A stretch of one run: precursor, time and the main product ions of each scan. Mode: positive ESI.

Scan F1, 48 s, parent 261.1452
261.143|74%
259.097|47%
246.113|51%
244.103|49%
243.131|100%
242.150|47%
240.917|36%
240.090|33%
239.997|43%
221.173|34%
207.176|35%
198.107|34%
197.131|37%
194.913|59%
152.109|55%
142.105|50%
142.046|43%
136.073|37%
134.038|31%
133.108|38%
132.101|93%
130.085|35%

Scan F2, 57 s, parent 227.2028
211.110|72%
210.051|55%
209.183|74%
203.068|34%
191.177|78%
186.968|60%
183.118|52%
181.203|98%
168.080|60%
159.980|100%
151.105|72%
144.112|64%
139.115|74%
137.096|93%
117.926|21%
117.074|91%
116.070|76%
111.077|78%
110.102|66%
97.991|79%

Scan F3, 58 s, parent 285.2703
285.273|33%
283.257|42%
283.150|46%
262.239|31%
257.255|37%
249.000|41%
244.237|48%
243.229|100%
227.207|31%
220.207|31%
219.217|37%
213.189|35%
199.162|47%
197.022|30%
190.028|30%
189.023|45%
180.991|44%
153.130|44%
131.109|52%
123.117|32%
117.089|40%
113.963|35%

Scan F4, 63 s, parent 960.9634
960.956|90%
959.005|63%
957.991|84%
862.972|67%
807.400|90%
804.129|84%
774.866|39%
754.787|10%
746.814|24%
622.310|55%
612.695|90%
577.939|45%
555.731|71%
500.748|27%
500.713|53%
494.067|41%
482.746|55%
425.163|61%
348.725|100%
175.117|69%
165.925|71%

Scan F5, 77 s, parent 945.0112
945.005|100%
928.793|32%
928.120|22%
849.229|10%
771.529|71%
745.330|19%
737.964|85%
689.317|25%
685.263|34%
677.516|57%
668.872|51%
627.848|34%
581.149|31%
538.659|31%
460.842|56%
326.778|60%
316.864|50%
316.173|22%
286.046|7%
243.062|44%
117.110|9%

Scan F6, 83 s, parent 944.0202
940.489|62%
940.215|47%
855.512|28%
854.976|19%
798.243|47%
797.883|38%
786.166|37%
784.559|47%
741.137|18%
734.984|38%
676.720|38%
660.013|60%
648.569|100%
599.038|27%
558.085|40%
542.895|36%
459.946|32%
397.343|12%
397.224|72%
262.108|62%
136.819|8%

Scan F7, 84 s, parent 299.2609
297.248|100%
297.129|21%
257.249|79%
256.726|23%
255.741|42%
255.204|21%
241.189|47%
240.031|32%
239.249|57%
239.073|37%
237.221|20%
237.059|53%
227.078|46%
223.098|12%
140.063|11%

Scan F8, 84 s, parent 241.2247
225.124|35%
225.097|29%
223.208|58%
222.077|46%
201.998|34%
201.185|100%
194.119|41%
187.982|28%
104.009|49%
93.066|37%

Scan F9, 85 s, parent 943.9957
943.994|100%
922.001|12%
915.070|10%
904.230|5%
862.920|11%
856.658|12%
823.976|11%
822.103|15%
798.012|18%
757.480|8%
732.121|11%
712.044|13%
708.861|16%
678.735|4%
608.128|9%
569.037|9%
565.799|6%
546.671|10%
504.005|14%
418.110|6%
227.084|13%
156.065|15%

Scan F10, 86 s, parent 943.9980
943.998|100%
941.472|15%
925.709|29%
914.685|23%
899.143|12%
841.897|21%
839.024|42%
833.481|34%
817.009|23%
775.343|28%
766.408|31%
689.892|28%
686.994|25%
607.475|31%
581.231|12%
560.815|28%
502.018|22%
500.290|22%
455.671|30%
403.276|31%
396.910|12%
334.145|19%

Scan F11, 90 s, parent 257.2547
257.251|34%
255.222|24%
255.137|29%
239.236|44%
238.221|24%
237.221|69%
229.215|32%
219.210|100%
191.172|23%
173.152|23%
167.150|34%
164.158|47%
137.136|28%
137.108|4%
132.109|31%
128.980|36%
126.907|37%
101.057|15%

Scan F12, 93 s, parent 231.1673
229.192|30%
229.156|60%
229.116|59%
217.154|30%
211.081|31%
186.011|36%
183.119|40%
175.112|35%
172.977|34%
168.845|34%
162.013|39%
160.953|32%
148.040|44%
144.005|39%
142.934|40%
134.954|45%
133.101|32%
132.101|43%
117.078|37%
116.071|100%
103.069|30%
101.057|35%

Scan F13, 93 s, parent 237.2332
235.132|30%
234.958|39%
221.161|40%
218.081|23%
195.956|33%
195.074|50%
192.092|11%
183.113|23%
178.917|33%
166.093|100%
163.163|37%
141.939|30%
135.116|48%

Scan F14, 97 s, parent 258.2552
258.252|40%
256.260|54%
253.090|29%
238.224|39%
229.224|25%
227.069|38%
224.104|25%
215.923|36%
215.205|25%
201.178|40%
198.105|21%
197.190|33%
196.062|19%
180.181|36%
177.013|30%
168.145|36%
150.133|29%
143.115|36%
132.101|100%
125.095|40%
104.996|48%
98.025|25%

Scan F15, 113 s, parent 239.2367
205.192|79%
201.178|100%
192.086|63%
168.923|100%
139.143|88%
137.927|73%
111.084|67%

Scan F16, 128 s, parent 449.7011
448.009|71%
442.256|57%
442.197|63%
440.704|100%
440.671|59%
432.189|67%
431.701|63%
430.201|56%
422.754|55%
419.189|93%
409.216|74%
397.691|54%
388.175|51%
384.912|52%
383.266|52%
370.156|57%
356.138|57%
312.718|59%
298.137|51%
265.113|51%
213.157|49%
100.033|62%

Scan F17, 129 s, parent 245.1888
245.186|100%
243.236|30%
243.138|55%
229.047|18%
227.207|18%
225.070|19%
223.136|29%
222.115|29%
222.088|28%
209.085|21%
203.043|26%
199.165|22%
197.131|24%
187.096|20%
174.157|19%
165.011|17%
147.090|27%
143.995|29%
139.075|28%
135.058|20%
132.100|50%
115.079|25%

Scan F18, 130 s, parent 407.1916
405.460|46%
405.244|57%
405.229|49%
405.170|57%
398.779|85%
389.176|61%
385.006|60%
376.678|53%
368.832|66%
366.828|66%
365.659|48%
353.690|59%
339.224|47%
339.180|49%
301.135|100%
293.121|50%
242.163|54%
222.088|49%
205.113|47%
159.090|46%
159.058|51%
110.064|52%

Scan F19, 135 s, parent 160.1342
157.995|89%
145.079|75%
143.997|100%
142.967|70%
141.087|77%
141.023|77%
137.983|73%
97.965|36%

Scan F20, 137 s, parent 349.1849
349.185|100%
347.218|41%
347.192|28%
347.162|28%
346.702|28%
337.200|50%
333.152|32%
331.193|28%
329.218|34%
322.150|39%
309.162|31%
307.035|42%
265.154|28%
258.120|31%
247.141|45%
229.122|29%
205.121|31%
187.077|28%
185.081|32%
171.126|31%
140.072|31%
118.088|33%

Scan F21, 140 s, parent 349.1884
349.188|100%
343.685|31%
321.133|29%
307.136|34%
305.148|34%
296.182|41%
277.225|33%
277.129|29%
243.106|28%
233.031|37%
229.011|31%
223.118|38%
217.074|36%
215.100|30%
203.105|26%
201.113|39%
185.082|45%
175.048|28%
171.113|30%
155.074|46%
128.082|27%
126.987|29%

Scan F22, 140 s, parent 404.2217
404.223|60%
383.204|62%
369.788|59%
363.216|61%
361.231|49%
344.195|63%
343.217|50%
338.869|58%
313.172|49%
293.125|44%
291.097|41%
233.165|51%
213.172|100%
201.122|49%
195.110|54%
192.150|61%
177.116|47%
147.073|56%
145.967|41%
136.078|40%
110.072|52%
103.051|64%

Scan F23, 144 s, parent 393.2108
393.211|100%
389.447|46%
376.709|45%
340.677|52%
325.143|48%
321.136|53%
319.697|53%
311.154|51%
283.950|51%
280.082|47%
264.138|60%
246.175|45%
243.131|53%
237.129|46%
235.101|67%
205.094|76%
187.150|47%
170.058|47%
160.134|46%
120.086|65%
108.098|47%
79.069|59%

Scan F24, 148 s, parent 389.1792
389.179|100%
387.235|15%
387.203|12%
381.829|15%
371.228|12%
354.162|18%
346.151|11%
334.181|12%
332.135|13%
279.756|11%
272.168|12%
227.096|11%
224.172|11%
223.107|12%
219.208|12%
201.125|12%
182.083|11%
176.114|15%
169.055|12%
167.117|11%
148.096|13%
131.070|14%

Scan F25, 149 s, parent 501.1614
501.158|100%
499.551|15%
498.979|16%
498.481|16%
498.275|18%
497.453|21%
482.903|16%
482.798|20%
472.438|19%
471.288|16%
470.968|15%
458.521|14%
458.052|16%
368.137|17%
324.025|15%
250.082|22%
242.145|15%
216.099|17%
213.081|14%
201.085|14%
157.106|17%
136.080|17%

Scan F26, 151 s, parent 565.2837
565.279|100%
562.837|29%
559.255|46%
522.699|37%
521.285|33%
514.099|32%
513.539|32%
504.916|34%
502.232|36%
488.254|33%
446.228|32%
391.169|33%
379.213|33%
364.746|31%
345.226|27%
322.243|31%
269.127|31%
181.074|31%
169.096|38%
159.073|34%
146.059|29%
142.096|27%

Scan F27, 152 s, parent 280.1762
280.173|52%
277.189|17%
265.138|18%
264.125|29%
263.104|28%
259.074|23%
246.122|20%
234.150|30%
233.168|27%
210.110|38%
194.000|21%
184.075|19%
181.117|24%
166.088|45%
157.058|22%
150.030|17%
149.015|17%
121.085|21%
120.081|100%
110.977|25%
107.064|28%
103.054|49%

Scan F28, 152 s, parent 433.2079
433.204|100%
430.244|16%
430.214|18%
425.377|19%
415.262|21%
401.658|14%
374.438|14%
366.192|17%
363.174|13%
362.882|14%
298.141|15%
295.156|15%
293.189|13%
284.115|16%
270.110|14%
263.143|13%
229.155|15%
210.126|14%
194.058|13%
140.048|12%
133.092|15%
95.998|12%

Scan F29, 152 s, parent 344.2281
342.241|27%
327.195|100%
301.180|28%
245.183|29%
242.071|27%
231.127|29%
229.119|49%
215.134|28%
215.102|44%
213.161|47%
211.139|33%
201.123|26%
199.182|26%
188.069|26%
187.103|35%
185.157|29%
177.111|47%
167.071|29%
152.962|26%
141.106|49%
125.068|31%
81.965|40%

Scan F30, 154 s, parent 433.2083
433.206|100%
431.292|19%
431.234|11%
430.247|11%
415.267|16%
414.998|10%
411.866|11%
400.224|11%
378.221|10%
359.168|10%
343.121|10%
336.192|11%
320.163|11%
298.176|11%
277.142|14%
274.172|11%
219.139|12%
219.091|10%
208.950|11%
207.093|10%
136.075|12%
129.107|10%

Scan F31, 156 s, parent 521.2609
521.256|100%
516.602|15%
512.624|23%
507.518|20%
506.263|18%
505.865|16%
498.492|18%
496.282|20%
478.248|19%
474.768|16%
470.346|15%
466.779|16%
463.272|17%
428.737|16%
369.209|16%
337.028|15%
332.114|16%
323.147|15%
302.120|18%
279.054|15%
274.033|20%
254.015|20%

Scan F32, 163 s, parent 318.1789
318.180|100%
316.144|42%
316.137|47%
310.666|32%
301.155|89%
300.107|33%
286.187|35%
283.111|35%
261.111|35%
249.116|35%
226.107|35%
205.100|42%
202.094|32%
188.072|32%
185.130|36%
159.092|35%
157.129|37%
157.076|35%
148.998|35%
146.977|35%
142.059|32%
138.060|32%

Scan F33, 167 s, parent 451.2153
451.213|100%
442.184|25%
413.268|25%
391.248|21%
391.177|21%
373.187|21%
367.797|23%
348.692|25%
327.653|24%
323.201|20%
279.166|25%
274.083|23%
267.190|25%
226.164|21%
218.090|21%
186.141|21%
166.092|20%
133.087|27%
132.068|23%
129.109|27%
120.077|48%
101.071|21%

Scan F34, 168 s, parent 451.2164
451.210|100%
442.929|37%
424.986|38%
420.726|27%
406.848|25%
402.156|35%
389.238|37%
389.180|34%
387.203|26%
370.201|29%
351.141|40%
350.720|36%
336.174|30%
333.137|41%
321.154|33%
273.098|33%
272.168|29%
221.083|27%
186.044|25%
181.047|33%
171.095|25%
136.077|34%

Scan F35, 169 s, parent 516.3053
516.299|49%
514.527|12%
514.270|10%
513.778|15%
509.456|13%
505.394|11%
501.010|11%
500.277|42%
499.275|100%
480.880|10%
478.713|10%
458.248|10%
453.751|14%
437.672|11%
435.754|10%
416.954|11%
391.173|11%
390.653|11%
370.044|10%
275.108|11%
133.094|23%
131.084|11%

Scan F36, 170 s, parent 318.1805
318.176|100%
316.226|31%
316.125|26%
302.165|34%
301.160|79%
295.083|30%
281.807|36%
280.129|30%
279.057|30%
273.180|26%
230.051|29%
205.086|28%
188.063|27%
185.135|30%
185.043|27%
157.128|35%
157.081|26%
132.079|27%
130.063|32%
127.066|33%
117.057|44%
115.058|34%

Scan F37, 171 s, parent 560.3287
560.326|100%
558.591|21%
557.892|19%
557.862|22%
557.282|16%
555.106|24%
551.249|21%
545.377|16%
544.304|32%
543.300|92%
530.811|19%
514.920|17%
489.032|16%
479.293|16%
426.198|16%
376.330|16%
374.664|16%
337.675|23%
331.160|15%
328.229|18%
299.180|18%
155.092|16%

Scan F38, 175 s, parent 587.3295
587.330|100%
585.807|21%
585.466|25%
584.912|26%
584.609|26%
582.292|23%
580.295|26%
569.283|30%
527.273|33%
525.784|22%
517.235|25%
494.749|27%
416.247|29%
379.709|21%
319.185|23%
217.115|25%
187.139|25%
156.079|21%
155.067|26%
147.105|23%
133.090|21%
120.084|22%

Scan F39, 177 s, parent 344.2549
327.660|26%
324.121|30%
303.100|34%
300.238|26%
284.835|38%
267.161|26%
261.196|32%
232.090|32%
231.172|27%
229.185|29%
227.171|28%
215.164|29%
213.160|60%
201.124|27%
193.152|27%
185.166|100%
181.048|60%
175.106|28%
168.933|31%
145.014|29%
140.043|32%
132.100|46%

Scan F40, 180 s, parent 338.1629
338.161|100%
336.192|13%
331.218|10%
331.175|10%
327.188|11%
310.862|11%
307.206|11%
291.114|10%
280.795|11%
261.132|9%
220.108|11%
199.190|12%
196.171|12%
181.023|10%
144.123|13%
143.113|9%
141.101|11%
130.078|9%
111.042|10%
103.059|9%
101.055|10%
100.027|12%

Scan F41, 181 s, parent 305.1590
290.144|59%
287.107|65%
275.786|95%
268.158|67%
264.051|60%
262.088|70%
261.309|60%
261.118|68%
242.077|59%
241.247|59%
238.123|63%
238.079|100%
231.103|62%
220.073|59%
217.107|95%
199.078|73%
185.217|68%
151.034|81%
143.072|60%
124.919|79%
111.073|81%
100.023|86%

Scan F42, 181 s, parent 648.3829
648.381|100%
646.277|26%
645.823|19%
645.510|26%
645.352|21%
644.494|23%
643.852|20%
642.828|22%
632.338|44%
631.347|46%
616.633|22%
592.915|21%
583.508|21%
581.543|22%
563.660|19%
497.786|19%
497.209|21%
403.747|23%
349.198|22%
307.084|21%
209.157|21%
157.166|19%

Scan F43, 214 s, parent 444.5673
442.890|37%
441.879|34%
438.269|32%
429.784|33%
429.215|34%
425.968|34%
416.253|34%
393.213|34%
349.183|42%
343.176|31%
283.869|32%
282.155|39%
265.129|31%
254.139|32%
233.067|34%
230.111|41%
177.108|35%
173.082|38%
155.076|31%
153.051|34%
133.089|100%
127.041|32%

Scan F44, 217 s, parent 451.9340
449.212|69%
441.749|41%
433.210|51%
371.234|51%
362.222|44%
338.206|42%
326.239|39%
317.190|41%
285.175|39%
283.174|65%
272.157|44%
217.108|83%
177.112|79%
176.212|39%
173.078|77%
155.099|42%
144.079|39%
137.056|64%
134.100|39%
133.086|100%
111.046|70%
102.074|47%

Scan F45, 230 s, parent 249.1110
249.110|100%
247.232|22%
247.097|22%
231.136|12%
205.238|31%
202.122|21%
193.130|32%
177.093|21%
158.962|25%
135.053|19%
133.101|22%

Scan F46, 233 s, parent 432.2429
429.223|48%
415.237|52%
414.229|84%
364.179|54%
341.118|48%
314.099|60%
291.196|55%
274.106|53%
261.833|55%
242.115|47%
228.156|47%
225.118|52%
222.091|47%
212.109|49%
180.141|48%
173.113|100%
155.104|62%
139.111|97%
132.093|59%
131.006|55%
120.014|48%
110.079|66%

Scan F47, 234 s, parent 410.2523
410.247|100%
408.211|34%
393.258|28%
393.199|32%
359.225|28%
351.287|30%
319.227|28%
306.087|34%
299.211|32%
297.365|31%
297.066|27%
295.094|35%
285.148|33%
245.124|29%
234.165|29%
206.094|30%
190.100|26%
188.107|36%
175.109|28%
151.110|34%
129.066|30%
95.046|29%

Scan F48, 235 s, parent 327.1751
325.225|59%
314.279|91%
309.145|100%
307.192|75%
292.201|59%
285.269|82%
281.075|55%
265.193|55%
239.030|100%
233.778|71%
223.091|100%
217.159|77%
213.110|61%
210.163|64%
198.073|59%
187.150|54%
185.116|59%
142.936|95%
129.095|84%
125.090|50%
109.027|54%
99.044|88%

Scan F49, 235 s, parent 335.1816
335.181|58%
333.260|62%
333.199|62%
333.162|49%
317.194|91%
312.675|83%
309.250|11%
296.768|25%
288.136|51%
279.130|77%
276.192|58%
272.024|64%
229.055|92%
229.025|87%
225.064|36%
218.887|100%
203.094|94%
184.078|60%
163.165|11%
137.057|100%
135.048|36%

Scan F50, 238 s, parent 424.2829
424.278|91%
422.283|32%
420.861|34%
373.683|34%
366.218|36%
350.128|47%
335.186|41%
329.811|40%
309.292|31%
306.376|35%
296.141|37%
285.175|35%
285.125|31%
249.138|31%
216.989|42%
189.072|34%
177.055|48%
147.083|54%
146.092|100%
136.094|30%
130.020|33%
110.073|33%

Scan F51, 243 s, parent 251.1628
251.162|100%
249.147|18%
249.106|6%
235.168|8%
234.952|6%
233.146|7%
231.045|6%
230.141|8%
229.113|9%
221.101|9%
207.127|7%
197.992|8%
197.092|6%
194.041|7%
191.160|6%
188.861|10%
182.091|6%
179.068|6%
178.999|9%
161.047|6%
135.053|6%
119.013|6%

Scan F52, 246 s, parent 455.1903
455.189|100%
453.247|9%
453.205|8%
452.296|9%
428.679|8%
423.118|11%
392.189|14%
377.242|12%
375.104|10%
368.308|10%
319.227|20%
297.135|11%
280.956|9%
259.199|11%
239.085|10%
238.787|13%
223.142|9%
185.051|11%
177.111|12%
176.101|10%
163.117|10%
112.086|12%

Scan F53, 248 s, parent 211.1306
211.129|100%
209.120|23%
209.085|30%
195.174|22%
177.063|43%
171.108|31%
151.105|25%
133.106|22%
122.112|47%
121.045|43%
119.067|22%

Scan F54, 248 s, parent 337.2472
337.248|100%
335.273|26%
335.216|41%
335.184|60%
315.055|14%
313.137|26%
310.059|12%
279.719|42%
279.240|24%
273.115|33%
249.163|41%
245.061|43%
241.080|37%
234.185|43%
212.214|34%
189.094|24%
185.054|20%
178.121|25%
178.079|25%
130.090|41%
112.076|21%
101.125|27%

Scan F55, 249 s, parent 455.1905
455.190|100%
453.320|10%
453.289|9%
453.203|34%
452.328|8%
452.239|9%
431.039|11%
419.286|12%
416.146|15%
414.252|13%
395.281|8%
391.106|9%
372.161|8%
354.719|15%
256.202|12%
245.139|13%
224.160|10%
209.082|13%
190.130|10%
181.090|7%
173.058|12%
105.069|7%

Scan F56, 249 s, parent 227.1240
227.127|100%
225.108|43%
225.076|27%
214.111|30%
209.180|27%
209.154|31%
193.160|36%
183.102|45%
173.131|32%
161.967|33%
147.080|36%
126.029|26%
109.104|56%

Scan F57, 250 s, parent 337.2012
337.199|100%
335.222|15%
335.178|15%
334.978|2%
301.138|17%
278.243|14%
272.168|21%
257.753|16%
236.201|3%
229.287|18%
217.039|15%
215.175|20%
212.196|16%
207.075|14%
160.134|23%
146.810|10%
145.986|8%
143.136|12%
90.014|2%

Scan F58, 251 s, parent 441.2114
441.207|100%
439.270|35%
439.221|15%
438.279|19%
437.788|12%
426.247|25%
410.710|18%
403.170|16%
389.230|16%
384.193|17%
362.369|18%
360.243|19%
329.135|26%
311.188|13%
303.037|14%
277.135|13%
262.807|19%
247.188|18%
227.089|12%
207.101|18%
197.069|21%
121.067|19%

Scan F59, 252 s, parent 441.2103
441.210|100%
439.230|10%
423.278|5%
387.164|7%
382.962|5%
339.121|5%
338.191|5%
326.174|8%
325.157|5%
315.045|6%
288.918|6%
265.041|5%
244.205|6%
236.271|6%
234.793|6%
231.078|5%
187.136|8%
163.074|5%
140.095|6%
130.060|5%
125.090|6%
123.117|6%

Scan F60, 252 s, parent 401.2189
401.219|100%
399.248|37%
398.290|32%
385.210|33%
384.974|34%
383.206|40%
383.164|38%
364.194|31%
338.824|48%
329.063|32%
310.132|36%
263.207|38%
257.727|29%
249.110|33%
228.126|36%
227.120|38%
215.131|31%
214.128|30%
212.155|36%
193.044|45%
175.106|46%
139.077|38%

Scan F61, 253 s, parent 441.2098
441.208|100%
439.262|16%
431.122|13%
427.234|14%
401.152|11%
399.754|12%
393.949|12%
388.803|18%
386.217|11%
353.226|14%
340.002|17%
335.058|11%
312.162|17%
303.190|14%
273.039|13%
268.119|12%
245.130|12%
219.123|13%
208.976|11%
160.146|13%
135.060|19%
113.066|13%

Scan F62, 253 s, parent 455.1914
455.190|100%
453.211|13%
439.481|6%
408.114|6%
392.209|7%
387.270|6%
319.241|6%
317.211|7%
301.208|6%
293.172|7%
262.162|6%
261.821|6%
254.212|6%
227.132|8%
227.054|7%
222.064|7%
203.937|6%
197.125|7%
194.122|6%
176.035|6%
134.035|6%
123.051|8%

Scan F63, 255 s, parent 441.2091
441.211|100%
438.226|12%
425.282|13%
420.685|12%
419.278|15%
405.091|13%
368.190|12%
361.007|18%
349.093|13%
295.230|15%
287.333|19%
247.150|14%
245.142|17%
237.086|20%
227.135|14%
222.215|12%
197.108|21%
191.078|18%
172.062|13%
161.047|16%
137.057|16%
119.050|14%

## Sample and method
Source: Homo sapiens
Acquired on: maXis
Preparation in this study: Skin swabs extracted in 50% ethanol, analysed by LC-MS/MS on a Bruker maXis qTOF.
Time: day 5
Material: facial skin swab
Title: 3D molecular analysis of skin surface Time Course -man-Face. MS/MS Data
Repository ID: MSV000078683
